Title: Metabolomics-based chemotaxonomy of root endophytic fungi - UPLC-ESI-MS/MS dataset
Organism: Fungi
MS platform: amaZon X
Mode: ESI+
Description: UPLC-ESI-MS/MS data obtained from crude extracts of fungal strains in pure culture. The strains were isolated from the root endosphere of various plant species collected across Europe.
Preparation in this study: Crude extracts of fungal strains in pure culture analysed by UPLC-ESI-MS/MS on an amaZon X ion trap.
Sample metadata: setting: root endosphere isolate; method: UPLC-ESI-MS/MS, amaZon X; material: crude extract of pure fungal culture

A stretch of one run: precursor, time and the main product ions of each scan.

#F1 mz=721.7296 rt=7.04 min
peakList = [(703.341,1.00),(395.100,0.43),(704.360,0.34),(377.076,0.17),(359.098,0.15),(685.253,0.14),(396.151,0.13),(378.060,0.13),(705.323,0.10),(413.005,0.09),(360.039,0.07),(541.172,0.06),(523.090,0.06),(267.897,0.05)]

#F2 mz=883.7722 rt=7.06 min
peakList = [(429.091,1.00),(591.251,0.32),(430.024,0.19),(592.273,0.14),(411.941,0.12),(411.094,0.12),(737.310,0.10),(455.846,0.08),(555.157,0.07),(519.962,0.07),(738.312,0.07),(627.210,0.07),(556.201,0.07),(456.781,0.06)]

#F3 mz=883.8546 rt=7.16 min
peakList = [(429.094,1.00),(591.250,0.27),(430.009,0.17),(411.103,0.12),(719.338,0.09),(866.378,0.07),(864.479,0.07),(355.022,0.07),(853.257,0.05),(736.656,0.04),(557.237,0.04),(695.760,0.04),(395.046,0.04),(556.967,0.04)]

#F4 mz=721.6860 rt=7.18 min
peakList = [(703.263,1.00),(704.238,0.47),(685.143,0.36),(702.053,0.32),(447.880,0.26),(441.680,0.25),(412.046,0.25),(464.991,0.20),(688.491,0.20),(359.115,0.19),(456.116,0.18),(413.148,0.18),(622.397,0.18),(638.228,0.17)]

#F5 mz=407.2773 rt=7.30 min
peakList = [(202.866,1.00),(284.053,0.17),(266.959,0.14),(276.960,0.05)]

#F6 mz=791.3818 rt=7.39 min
peakList = [(407.060,1.00),(754.382,0.37),(507.149,0.32),(579.628,0.27),(268.866,0.26),(774.190,0.25),(620.044,0.24),(755.464,0.23),(336.303,0.23),(644.226,0.23),(691.054,0.21),(745.183,0.20),(504.461,0.18),(466.803,0.18)]

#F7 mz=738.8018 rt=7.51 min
peakList = [(677.253,1.00),(678.235,0.65),(720.292,0.59),(411.006,0.55),(429.069,0.52),(721.329,0.50),(726.712,0.44),(377.140,0.42),(655.095,0.32),(703.179,0.30),(679.103,0.29),(395.053,0.29),(568.272,0.26),(612.272,0.25)]

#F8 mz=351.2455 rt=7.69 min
peakList = [(186.988,1.00),(266.209,0.20),(233.959,0.19),(188.027,0.12),(307.131,0.05)]

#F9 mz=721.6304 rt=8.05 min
peakList = [(703.274,1.00),(354.247,0.41),(681.240,0.39),(596.004,0.38),(705.027,0.38),(704.374,0.38),(493.866,0.34),(422.116,0.33),(320.023,0.31),(422.897,0.30),(704.654,0.26),(277.054,0.26),(672.084,0.25),(679.387,0.24)]

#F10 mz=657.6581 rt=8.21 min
peakList = [(640.285,1.00),(639.314,0.59),(622.268,0.47),(641.326,0.30),(232.029,0.24),(575.991,0.19),(376.991,0.18),(425.985,0.17),(248.847,0.15),(314.057,0.15),(463.053,0.13),(530.178,0.12),(497.210,0.11),(301.263,0.10)]

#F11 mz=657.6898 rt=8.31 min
peakList = [(639.274,1.00),(375.161,0.48),(531.059,0.46),(640.342,0.43),(283.089,0.41),(641.290,0.39),(398.127,0.34),(532.174,0.31),(511.257,0.27),(503.054,0.21),(493.168,0.20),(231.890,0.19),(622.194,0.19),(399.060,0.18)]

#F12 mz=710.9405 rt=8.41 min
peakList = [(396.157,1.00),(538.322,0.31),(397.118,0.20),(539.331,0.14),(380.023,0.08),(381.170,0.05),(585.311,0.04),(693.243,0.04),(366.220,0.04),(398.082,0.03),(692.415,0.03)]

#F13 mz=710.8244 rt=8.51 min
peakList = [(396.105,1.00),(538.414,0.32),(694.336,0.28),(397.129,0.20),(539.325,0.11),(551.297,0.10),(692.422,0.08),(629.339,0.08),(611.222,0.07),(380.145,0.06),(675.431,0.06),(664.072,0.05),(445.959,0.05),(482.303,0.05)]

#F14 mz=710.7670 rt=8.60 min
peakList = [(396.102,1.00),(397.042,0.68),(537.239,0.50),(538.266,0.39),(692.179,0.36),(508.285,0.36),(380.154,0.33),(694.332,0.32),(538.418,0.30),(382.008,0.25),(691.397,0.24),(597.137,0.23),(399.064,0.21),(537.389,0.20)]

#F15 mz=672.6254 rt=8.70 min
peakList = [(654.331,1.00),(655.241,0.37),(511.170,0.29),(427.110,0.28),(246.899,0.28),(425.973,0.25),(546.040,0.22),(590.403,0.19),(408.118,0.19),(398.012,0.16),(359.084,0.16),(283.017,0.16),(493.992,0.15),(636.225,0.15)]

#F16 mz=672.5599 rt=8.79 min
peakList = [(500.167,1.00),(501.228,0.73),(242.009,0.59),(373.084,0.55),(482.172,0.51),(481.865,0.43),(654.328,0.39),(655.274,0.37),(502.256,0.35),(656.337,0.30),(442.182,0.27),(546.147,0.27),(497.209,0.26),(594.240,0.25)]

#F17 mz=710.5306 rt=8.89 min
peakList = [(396.095,1.00),(536.339,0.52),(708.530,0.51),(539.310,0.37),(393.977,0.31),(629.317,0.31),(693.184,0.30),(583.154,0.29),(583.311,0.29),(628.369,0.24),(480.209,0.23),(538.271,0.23),(627.935,0.23),(693.557,0.23)]

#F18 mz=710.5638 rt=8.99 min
peakList = [(396.105,1.00),(508.296,0.49),(380.155,0.35),(397.116,0.33),(509.380,0.19),(381.103,0.12),(398.095,0.11),(583.214,0.10),(538.293,0.05),(691.022,0.05),(364.991,0.04),(692.364,0.04),(366.079,0.04),(392.147,0.04)]

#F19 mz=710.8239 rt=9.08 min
peakList = [(396.143,1.00),(508.295,0.41),(397.143,0.38),(380.107,0.26),(509.301,0.25),(583.162,0.14),(628.253,0.10),(597.230,0.10),(381.165,0.10),(691.329,0.10),(413.949,0.09),(677.339,0.08),(510.278,0.08),(692.406,0.08)]

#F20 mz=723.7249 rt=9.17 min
peakList = [(642.320,1.00),(579.146,0.89),(624.233,0.61),(253.083,0.55),(271.021,0.46),(643.204,0.43),(415.016,0.37),(272.000,0.30),(398.248,0.25),(577.069,0.24),(416.100,0.23),(542.115,0.23),(682.679,0.20),(397.113,0.20)]

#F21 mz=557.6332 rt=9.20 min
peakList = [(352.852,1.00),(504.194,0.98),(381.897,0.79),(539.357,0.76),(353.045,0.61),(401.178,0.58),(242.959,0.49),(433.116,0.45),(520.179,0.38),(541.209,0.37),(540.252,0.32),(417.209,0.31),(231.147,0.29),(416.084,0.22)]

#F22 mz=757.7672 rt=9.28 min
peakList = [(507.094,1.00),(418.981,0.75),(645.286,0.61),(523.124,0.57),(331.009,0.53),(685.252,0.40),(463.028,0.34),(390.977,0.33),(287.018,0.28),(478.973,0.27),(270.980,0.27),(686.262,0.25),(346.925,0.21),(508.143,0.21)]

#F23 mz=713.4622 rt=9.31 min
peakList = [(463.035,1.00),(464.032,0.56),(601.269,0.53),(375.004,0.45),(602.198,0.43),(398.161,0.38),(287.036,0.31),(359.024,0.29),(642.255,0.27),(243.001,0.24),(695.367,0.22),(314.983,0.21),(330.988,0.20),(479.035,0.19)]

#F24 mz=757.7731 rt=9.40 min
peakList = [(675.378,1.00),(740.307,0.51),(712.290,0.36),(597.239,0.34),(507.114,0.33),(739.475,0.29),(523.080,0.28),(658.630,0.26),(741.331,0.25),(330.928,0.24),(467.209,0.23),(725.460,0.23),(713.088,0.22),(273.024,0.22)]

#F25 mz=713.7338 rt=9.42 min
peakList = [(695.369,1.00),(543.103,0.93),(641.253,0.77),(593.932,0.77),(605.273,0.55),(668.299,0.54),(634.116,0.42),(506.934,0.40),(545.022,0.40),(553.991,0.39),(693.710,0.37),(694.179,0.36),(543.989,0.36),(679.178,0.36)]

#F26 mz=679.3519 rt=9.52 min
peakList = [(597.178,1.00),(660.260,0.94),(661.313,0.66),(662.349,0.40),(598.253,0.38),(551.194,0.20),(662.123,0.17),(620.278,0.14),(599.149,0.14),(634.342,0.12),(605.241,0.12),(430.712,0.12),(663.321,0.10),(345.022,0.10)]

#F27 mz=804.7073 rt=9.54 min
peakList = [(473.110,1.00),(491.076,0.75),(447.272,0.48),(491.266,0.35),(290.967,0.32),(314.223,0.32),(429.033,0.28),(296.217,0.24),(292.014,0.22),(492.137,0.20),(455.173,0.19),(785.434,0.14),(474.075,0.13),(787.407,0.11)]

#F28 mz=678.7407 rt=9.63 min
peakList = [(660.281,1.00),(620.245,0.53),(661.334,0.47),(598.200,0.22),(662.332,0.21),(621.241,0.20),(551.252,0.07),(565.193,0.06),(622.157,0.06),(564.236,0.05),(515.053,0.05),(570.147,0.04),(597.418,0.04),(635.308,0.04)]

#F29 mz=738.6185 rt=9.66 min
peakList = [(656.269,1.00),(657.304,0.48),(639.275,0.38),(638.212,0.38),(640.235,0.15),(658.313,0.15),(312.301,0.14),(693.232,0.11),(429.068,0.10),(720.145,0.09),(736.606,0.08),(556.180,0.08),(540.209,0.07),(599.962,0.07)]

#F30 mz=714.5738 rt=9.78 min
peakList = [(326.270,1.00),(327.198,0.22),(697.215,0.17),(327.360,0.14),(650.242,0.12),(696.521,0.11),(373.991,0.11),(472.178,0.10),(419.959,0.10),(633.178,0.10),(529.959,0.09),(644.084,0.09),(485.273,0.08),(492.053,0.08)]

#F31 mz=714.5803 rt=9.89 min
peakList = [(670.287,1.00),(652.299,0.45),(671.345,0.28),(684.283,0.16),(653.302,0.12),(696.468,0.11),(669.996,0.10),(695.479,0.09),(697.437,0.08),(373.243,0.08),(441.099,0.07),(599.272,0.07),(615.144,0.06),(398.960,0.06)]

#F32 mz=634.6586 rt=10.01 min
peakList = [(521.143,1.00),(335.993,0.82),(549.187,0.52),(421.023,0.34),(307.987,0.31),(522.098,0.19),(449.067,0.16),(337.000,0.14),(617.274,0.11),(217.992,0.11),(422.004,0.11),(550.207,0.11),(354.021,0.09),(450.085,0.05)]

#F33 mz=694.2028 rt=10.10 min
peakList = [(612.257,1.00),(613.223,0.33),(634.256,0.08),(674.311,0.06),(635.333,0.04)]

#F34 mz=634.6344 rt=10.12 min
peakList = [(521.127,1.00),(335.971,0.74),(549.151,0.47),(421.010,0.33),(307.963,0.33),(449.030,0.17),(522.169,0.15),(336.973,0.14),(217.976,0.12),(550.154,0.08),(325.986,0.06),(421.956,0.05),(617.232,0.05),(235.978,0.04)]

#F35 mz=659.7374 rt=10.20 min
peakList = [(642.331,1.00),(303.162,0.41),(641.368,0.39),(643.316,0.29),(428.129,0.27),(232.033,0.25),(359.164,0.23),(513.172,0.22),(400.135,0.12),(214.035,0.12),(377.104,0.11),(283.057,0.11),(496.181,0.09),(495.219,0.09)]

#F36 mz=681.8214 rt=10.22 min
peakList = [(636.350,1.00),(664.331,0.89),(553.294,0.78),(535.237,0.54),(637.321,0.44),(554.280,0.35),(665.268,0.32),(536.214,0.22),(534.261,0.17),(638.307,0.16),(555.280,0.11),(404.965,0.09),(666.327,0.08),(566.363,0.08)]

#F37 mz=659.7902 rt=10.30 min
peakList = [(642.320,1.00),(643.297,0.45),(303.114,0.41),(641.295,0.30),(513.153,0.24),(428.114,0.21),(231.987,0.21),(377.039,0.17),(359.064,0.11),(644.295,0.08),(427.896,0.07),(300.932,0.07),(512.243,0.07),(495.133,0.07)]

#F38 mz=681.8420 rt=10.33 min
peakList = [(664.350,1.00),(636.331,0.82),(553.240,0.64),(535.248,0.58),(555.249,0.32),(637.443,0.28),(665.345,0.25),(554.238,0.22),(536.215,0.18),(404.969,0.17),(638.322,0.17),(594.371,0.11),(663.276,0.11),(620.333,0.10)]

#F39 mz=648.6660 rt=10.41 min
peakList = [(535.139,1.00),(521.120,0.70),(336.011,0.67),(563.148,0.61),(350.008,0.55),(308.006,0.51),(435.043,0.36),(463.045,0.27),(536.160,0.25),(421.021,0.18),(522.151,0.16),(564.233,0.16),(218.000,0.14),(350.975,0.12)]

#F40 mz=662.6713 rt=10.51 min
peakList = [(549.174,1.00),(336.000,0.83),(449.078,0.34),(550.117,0.23),(337.009,0.20),(218.019,0.12),(354.003,0.10),(450.005,0.05),(551.193,0.04),(236.013,0.04)]

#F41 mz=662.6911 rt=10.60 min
peakList = [(549.203,1.00),(336.024,0.89),(449.080,0.37),(550.165,0.25),(337.011,0.17),(218.023,0.12),(354.031,0.11),(450.033,0.05),(551.177,0.04),(236.014,0.03)]

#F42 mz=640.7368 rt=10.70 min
peakList = [(196.033,1.00),(214.025,0.42),(527.169,0.34),(427.063,0.24),(612.305,0.17),(528.161,0.11),(197.060,0.11),(186.059,0.07),(428.069,0.06),(215.056,0.06),(313.996,0.05),(268.025,0.03),(445.026,0.03)]

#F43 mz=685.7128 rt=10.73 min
peakList = [(640.298,1.00),(641.278,0.30),(196.044,0.12),(642.278,0.04),(214.023,0.03)]

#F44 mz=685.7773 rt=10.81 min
peakList = [(640.304,1.00),(641.256,0.31),(196.073,0.11),(642.268,0.05),(214.040,0.04),(427.098,0.03)]

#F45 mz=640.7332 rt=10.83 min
peakList = [(196.013,1.00),(213.994,0.39),(527.146,0.36),(612.266,0.20),(528.145,0.17),(427.048,0.17),(210.031,0.16),(185.966,0.11),(197.022,0.10),(428.011,0.09),(613.261,0.06),(313.992,0.05),(227.958,0.05),(445.015,0.04)]

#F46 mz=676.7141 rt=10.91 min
peakList = [(563.188,1.00),(336.023,0.84),(350.030,0.51),(549.179,0.50),(564.192,0.29),(463.095,0.29),(337.011,0.18),(550.153,0.13),(217.991,0.11),(449.046,0.11),(464.090,0.10),(351.056,0.09),(354.027,0.09),(232.001,0.06)]

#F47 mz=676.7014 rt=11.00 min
peakList = [(563.215,1.00),(336.000,0.89),(350.035,0.40),(549.186,0.38),(463.064,0.24),(564.202,0.21),(337.017,0.14),(449.024,0.11),(550.179,0.10),(354.020,0.10),(351.027,0.09),(232.038,0.09),(218.017,0.08),(464.070,0.06)]

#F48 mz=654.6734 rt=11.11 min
peakList = [(210.043,1.00),(196.033,0.76),(214.040,0.46),(541.177,0.35),(441.064,0.27),(228.023,0.25),(626.255,0.25),(527.162,0.23),(427.093,0.13),(528.210,0.08),(211.044,0.08),(542.237,0.08),(314.009,0.06),(185.997,0.06)]

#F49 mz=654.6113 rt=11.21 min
peakList = [(210.061,1.00),(196.031,0.63),(214.019,0.47),(541.174,0.38),(228.025,0.26),(527.151,0.22),(441.086,0.20),(626.218,0.20),(427.085,0.12),(211.082,0.12),(186.036,0.10),(197.067,0.10),(314.026,0.09),(528.184,0.07)]

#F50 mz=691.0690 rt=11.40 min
peakList = [(563.241,1.00),(350.026,0.82),(577.232,0.58),(336.046,0.42),(463.119,0.33),(564.186,0.26),(351.086,0.19),(477.122,0.14),(578.245,0.14),(232.068,0.12),(368.011,0.09),(464.073,0.09),(337.016,0.07),(478.151,0.05)]

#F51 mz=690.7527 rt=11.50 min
peakList = [(563.221,1.00),(350.025,0.82),(577.206,0.46),(336.003,0.43),(463.095,0.32),(564.211,0.23),(351.019,0.19),(232.022,0.15),(578.239,0.14),(477.079,0.13),(368.010,0.08),(337.053,0.07),(354.027,0.05),(464.109,0.05)]

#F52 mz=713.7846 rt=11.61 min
peakList = [(668.335,1.00),(669.295,0.41),(210.041,0.20),(640.330,0.08),(696.380,0.07),(670.269,0.06),(228.027,0.05),(641.411,0.04),(541.242,0.04),(441.059,0.03),(459.022,0.03)]

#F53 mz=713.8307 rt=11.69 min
peakList = [(668.358,1.00),(669.289,0.33),(696.378,0.22),(640.390,0.20),(210.035,0.19),(670.359,0.05),(228.040,0.05),(541.244,0.04),(211.070,0.04),(697.357,0.04)]

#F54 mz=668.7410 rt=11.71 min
peakList = [(210.072,1.00),(541.205,0.33),(228.025,0.32),(196.053,0.20),(441.067,0.16),(640.306,0.15),(211.041,0.13),(214.067,0.12),(555.258,0.12),(542.183,0.09),(455.103,0.08),(200.051,0.07),(442.039,0.05),(229.042,0.05)]

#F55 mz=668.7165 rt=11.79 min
peakList = [(210.060,1.00),(227.979,0.37),(541.177,0.34),(196.029,0.17),(555.249,0.16),(214.038,0.14),(211.076,0.13),(441.062,0.13),(640.318,0.12),(542.170,0.08),(455.128,0.05),(200.071,0.05),(454.886,0.04),(337.022,0.04)]

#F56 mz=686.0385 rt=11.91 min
peakList = [(668.363,1.00),(669.311,0.40),(670.379,0.04)]

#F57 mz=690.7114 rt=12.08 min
peakList = [(563.212,1.00),(350.017,0.87),(577.222,0.50),(336.040,0.43),(463.100,0.29),(564.206,0.24),(351.034,0.18),(232.049,0.16),(477.126,0.15),(578.224,0.15),(354.041,0.09),(368.039,0.09),(337.038,0.08),(464.087,0.06)]

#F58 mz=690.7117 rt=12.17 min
peakList = [(563.201,1.00),(350.033,0.99),(577.223,0.61),(336.024,0.43),(564.199,0.30),(463.090,0.28),(232.010,0.18),(351.015,0.16),(477.134,0.15),(578.233,0.14),(368.023,0.11),(337.012,0.10),(353.978,0.07),(352.002,0.06)]

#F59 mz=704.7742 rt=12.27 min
peakList = [(577.223,1.00),(350.026,0.83),(477.123,0.30),(578.208,0.24),(351.060,0.19),(232.013,0.10),(368.038,0.09),(478.111,0.08),(579.237,0.05),(250.032,0.04)]

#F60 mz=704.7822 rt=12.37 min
peakList = [(577.257,1.00),(350.021,0.98),(578.218,0.35),(477.098,0.28),(350.999,0.17),(232.017,0.16),(368.061,0.11),(478.084,0.06),(579.192,0.06),(250.004,0.05),(363.999,0.04),(352.040,0.03)]

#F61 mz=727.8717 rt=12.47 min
peakList = [(682.341,1.00),(683.301,0.35),(210.050,0.21),(228.058,0.08),(684.307,0.07),(455.120,0.04),(555.239,0.04),(211.056,0.04)]

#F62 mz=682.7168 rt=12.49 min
peakList = [(210.037,1.00),(555.208,0.37),(228.029,0.37),(455.099,0.17),(211.060,0.12),(556.245,0.08),(654.349,0.08),(200.045,0.05),(327.993,0.05),(456.103,0.04),(473.122,0.04)]

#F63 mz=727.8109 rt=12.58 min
peakList = [(682.375,1.00),(683.296,0.44),(210.071,0.24),(228.051,0.09),(555.238,0.08),(455.057,0.05),(211.062,0.04),(654.360,0.03)]

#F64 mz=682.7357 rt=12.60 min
peakList = [(210.022,1.00),(228.043,0.36),(555.158,0.34),(455.121,0.20),(556.157,0.12),(211.051,0.10),(666.611,0.06),(229.032,0.06),(654.255,0.06),(557.191,0.05),(456.151,0.04),(663.310,0.04),(200.106,0.04)]

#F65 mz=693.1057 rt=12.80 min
peakList = [(612.207,1.00),(691.277,0.53),(580.176,0.47),(611.224,0.47),(610.066,0.34),(517.247,0.32),(564.219,0.31),(675.830,0.29),(579.217,0.28),(411.148,0.27),(605.496,0.27),(674.518,0.27),(633.330,0.23),(675.317,0.22)]

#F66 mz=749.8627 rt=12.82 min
peakList = [(668.321,1.00),(669.307,0.24),(570.353,0.16),(709.330,0.13),(341.134,0.11),(446.112,0.10),(445.150,0.10),(568.736,0.09),(665.984,0.08),(568.104,0.08),(483.710,0.08),(666.409,0.07),(568.344,0.06),(552.289,0.06)]

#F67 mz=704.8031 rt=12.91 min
peakList = [(577.240,1.00),(350.006,0.90),(477.123,0.23),(578.153,0.16),(232.042,0.12),(351.076,0.09),(447.178,0.06),(249.985,0.06),(369.001,0.06),(551.196,0.06),(478.151,0.05),(393.157,0.05),(661.361,0.05),(564.349,0.05)]

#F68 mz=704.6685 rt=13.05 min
peakList = [(350.053,1.00),(577.215,1.00),(477.104,0.47),(578.248,0.29),(621.021,0.22),(318.929,0.17),(615.533,0.14),(591.272,0.14),(517.131,0.13),(367.993,0.13),(447.114,0.12),(687.452,0.12),(669.443,0.12),(351.070,0.11)]

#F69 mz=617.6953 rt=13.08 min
peakList = [(449.055,1.00),(449.993,0.48),(535.073,0.38),(416.858,0.36),(457.334,0.31),(599.426,0.30),(598.178,0.28),(489.085,0.28),(581.304,0.28),(401.079,0.26),(454.951,0.25),(338.209,0.25),(599.240,0.24),(517.026,0.22)]

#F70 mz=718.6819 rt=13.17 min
peakList = [(591.249,1.00),(364.030,0.66),(349.994,0.28),(491.170,0.19),(592.215,0.17),(364.983,0.14),(651.326,0.13),(477.059,0.11),(232.016,0.10),(492.062,0.09),(245.994,0.09),(593.257,0.07),(223.990,0.05),(495.126,0.05)]

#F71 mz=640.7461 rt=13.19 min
peakList = [(283.084,1.00),(284.159,0.26),(346.140,0.11),(621.323,0.11),(609.397,0.08),(311.095,0.07),(622.424,0.07),(593.027,0.07),(604.325,0.06),(325.928,0.06),(516.178,0.05),(403.093,0.05),(455.178,0.05),(623.415,0.05)]

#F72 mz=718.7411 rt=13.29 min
peakList = [(591.272,1.00),(364.016,0.78),(349.989,0.41),(651.236,0.32),(611.241,0.28),(491.082,0.25),(592.143,0.24),(699.313,0.19),(350.997,0.17),(491.991,0.17),(576.532,0.16),(364.969,0.15),(649.241,0.15),(574.368,0.14)]

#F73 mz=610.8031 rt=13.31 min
peakList = [(283.192,1.00),(528.181,0.56),(311.167,0.42),(527.139,0.36),(592.635,0.28),(284.287,0.26),(493.117,0.22),(380.240,0.20),(350.147,0.19),(420.154,0.17),(493.250,0.16),(472.115,0.16),(225.241,0.15),(532.272,0.14)]

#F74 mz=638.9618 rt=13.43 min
peakList = [(311.178,1.00),(283.164,0.76),(284.154,0.15),(312.197,0.15),(356.125,0.04)]

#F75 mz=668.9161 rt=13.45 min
peakList = [(311.153,1.00),(283.100,0.66),(312.211,0.21),(284.111,0.13),(633.328,0.05),(411.035,0.04),(358.104,0.04),(503.183,0.04),(455.053,0.03),(392.834,0.03)]

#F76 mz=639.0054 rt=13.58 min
peakList = [(311.156,1.00),(283.179,0.83),(356.959,0.28),(299.991,0.28),(312.054,0.28),(380.119,0.26),(557.250,0.21),(355.991,0.18),(619.360,0.18),(540.490,0.15),(527.303,0.13),(458.990,0.13),(592.209,0.10),(349.146,0.10)]

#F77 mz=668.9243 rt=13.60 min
peakList = [(585.158,1.00),(503.075,0.79),(504.129,0.48),(583.867,0.45),(586.859,0.34),(667.343,0.34),(502.090,0.33),(283.065,0.33),(649.520,0.32),(585.595,0.31),(455.023,0.29),(477.054,0.29),(502.267,0.29),(633.465,0.27)]

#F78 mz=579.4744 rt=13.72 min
peakList = [(507.205,1.00),(506.056,0.26),(505.206,0.23),(423.034,0.22),(509.240,0.22),(240.991,0.17),(299.053,0.16),(537.116,0.14),(521.086,0.14),(326.959,0.13),(496.843,0.13),(321.022,0.12),(566.428,0.12),(506.314,0.11)]

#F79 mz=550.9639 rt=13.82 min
peakList = [(298.133,1.00),(299.229,0.46),(295.115,0.30),(482.053,0.30),(354.865,0.27),(466.991,0.22),(531.364,0.20),(480.178,0.16),(416.053,0.12),(516.459,0.11),(188.855,0.11),(390.146,0.09),(405.115,0.09),(297.146,0.08)]

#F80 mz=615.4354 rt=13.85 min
peakList = [(557.328,1.00),(558.352,0.30),(334.981,0.17),(597.307,0.08),(434.049,0.07),(599.347,0.06),(432.977,0.04),(343.834,0.04),(242.998,0.04),(395.053,0.04),(343.209,0.04),(487.084,0.04),(208.897,0.03),(543.241,0.03)]

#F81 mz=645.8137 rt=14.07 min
peakList = [(489.122,1.00),(628.404,0.77),(475.147,0.71),(391.130,0.65),(626.178,0.65),(565.332,0.46),(629.311,0.45),(308.897,0.39),(347.834,0.37),(588.900,0.31),(325.117,0.27),(339.240,0.26),(501.174,0.24),(394.959,0.24)]

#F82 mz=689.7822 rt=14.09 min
peakList = [(607.335,1.00),(653.352,0.52),(673.431,0.40),(608.304,0.38),(622.586,0.36),(652.489,0.35),(609.207,0.31),(463.080,0.27),(336.897,0.26),(577.337,0.25),(433.073,0.25),(418.929,0.22),(578.221,0.22),(670.275,0.19)]

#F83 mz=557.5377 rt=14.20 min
peakList = [(474.378,1.00),(538.682,0.55),(284.179,0.50),(528.240,0.41),(539.182,0.23),(261.990,0.20),(473.271,0.20),(474.761,0.18),(448.459,0.14),(460.180,0.13),(474.061,0.11),(344.020,0.07),(475.242,0.05),(162.924,0.04)]

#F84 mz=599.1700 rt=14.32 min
peakList = [(343.059,1.00),(435.084,0.70),(470.022,0.54),(344.106,0.54),(433.991,0.50),(284.116,0.49),(513.095,0.44),(597.428,0.43),(488.097,0.43),(499.084,0.42),(579.272,0.37),(324.897,0.37),(516.053,0.34),(582.314,0.32)]

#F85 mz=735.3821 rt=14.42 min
peakList = [(653.322,1.00),(501.216,0.83),(654.228,0.81),(519.213,0.69),(502.236,0.36),(385.068,0.20),(520.155,0.17),(655.333,0.13),(732.491,0.08),(731.457,0.07),(533.196,0.06),(383.007,0.06),(503.140,0.06),(652.055,0.05)]

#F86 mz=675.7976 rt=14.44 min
peakList = [(657.496,1.00),(541.225,0.86),(563.261,0.82),(418.876,0.73),(335.963,0.71),(388.952,0.66),(349.952,0.47),(564.143,0.41),(502.198,0.40),(324.053,0.37),(549.195,0.34),(542.152,0.32),(657.130,0.29),(658.519,0.27)]

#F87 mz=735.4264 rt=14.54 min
peakList = [(654.306,1.00),(655.324,0.15),(547.397,0.10),(226.904,0.09),(677.127,0.08),(478.991,0.07),(587.522,0.07),(341.928,0.06),(480.085,0.05),(439.335,0.05),(655.140,0.05),(616.991,0.05),(210.044,0.04),(294.115,0.04)]

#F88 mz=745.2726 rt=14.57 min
peakList = [(663.411,1.00),(664.349,0.49),(607.316,0.25),(608.310,0.13),(665.336,0.11),(551.274,0.05),(609.361,0.04)]

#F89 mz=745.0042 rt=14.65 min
peakList = [(664.380,1.00),(663.372,0.88),(665.392,0.21),(607.314,0.13),(661.934,0.08),(608.101,0.06),(675.451,0.06),(666.528,0.06),(551.209,0.05),(676.411,0.05),(666.272,0.04),(663.822,0.04),(495.147,0.04),(662.767,0.04)]

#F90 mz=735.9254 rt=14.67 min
peakList = [(654.314,1.00),(653.375,0.71),(655.295,0.19),(534.182,0.04),(533.285,0.04),(535.209,0.03)]

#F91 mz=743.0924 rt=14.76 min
peakList = [(663.350,1.00),(664.350,0.28),(607.225,0.10),(608.321,0.04)]
